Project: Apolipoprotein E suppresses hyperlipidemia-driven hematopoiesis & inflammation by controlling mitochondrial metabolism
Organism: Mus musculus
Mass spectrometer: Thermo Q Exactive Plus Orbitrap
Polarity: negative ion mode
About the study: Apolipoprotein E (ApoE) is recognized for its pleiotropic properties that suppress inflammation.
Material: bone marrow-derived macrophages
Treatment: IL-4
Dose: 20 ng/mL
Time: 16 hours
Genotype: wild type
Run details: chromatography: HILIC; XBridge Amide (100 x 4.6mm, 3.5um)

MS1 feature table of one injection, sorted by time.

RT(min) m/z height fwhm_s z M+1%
3.82 325.1664 4.7e5 22 - -
3.82 343.2136 4.6e5 8 - -
3.82 331.1768 4.6e5 8 - -
3.82 233.1397 4.6e5 10 - -
3.82 311.1510 4.5e5 18 - -
3.82 582.3797 4.5e5 7 - -
3.82 155.1080 4.4e5 27 - -
3.82 317.1614 4.3e5 13 - -
3.82 323.1538 4.1e5 13 - -
3.82 125.0975 4.0e5 10 - -
3.82 480.3111 4.0e5 7 - -
3.82 183.1030 3.9e5 15 - -
3.82 315.1456 3.8e5 8 - -
3.82 301.2390 3.8e5 8 - -
3.82 309.1376 3.8e5 8 - -
3.82 343.1772 3.7e5 7 - -
3.82 167.1081 3.7e5 8 - -
3.82 303.2184 3.7e5 7 - -
3.82 329.1615 3.7e5 8 - -
3.82 205.0873 3.6e5 12 - -
3.82 359.2084 3.6e5 8 - -
3.82 275.1138 3.5e5 14 - -
3.82 301.1298 3.4e5 8 - -
3.82 241.0723 3.3e5 8 - -
3.82 371.2447 3.2e5 7 - -
3.82 297.1350 3.0e5 37 - -
3.82 233.1033 2.9e5 12 - -
3.82 246.1431 2.9e5 10 - -
3.82 131.0716 2.9e5 13 - -
3.82 275.1866 2.9e5 10 - -
3.82 387.2397 2.8e5 10 - -
3.82 319.1772 2.8e5 8 - -
3.82 345.1929 2.8e5 8 - -
3.82 373.2243 2.8e5 8 - -
3.82 401.2190 2.7e5 8 - -
3.82 333.1929 2.7e5 17 - -
3.82 401.2553 2.7e5 7 - -
3.82 359.1723 2.5e5 7 - -
3.82 307.1688 2.5e5 7 - -
3.82 299.1143 2.4e5 8 - -
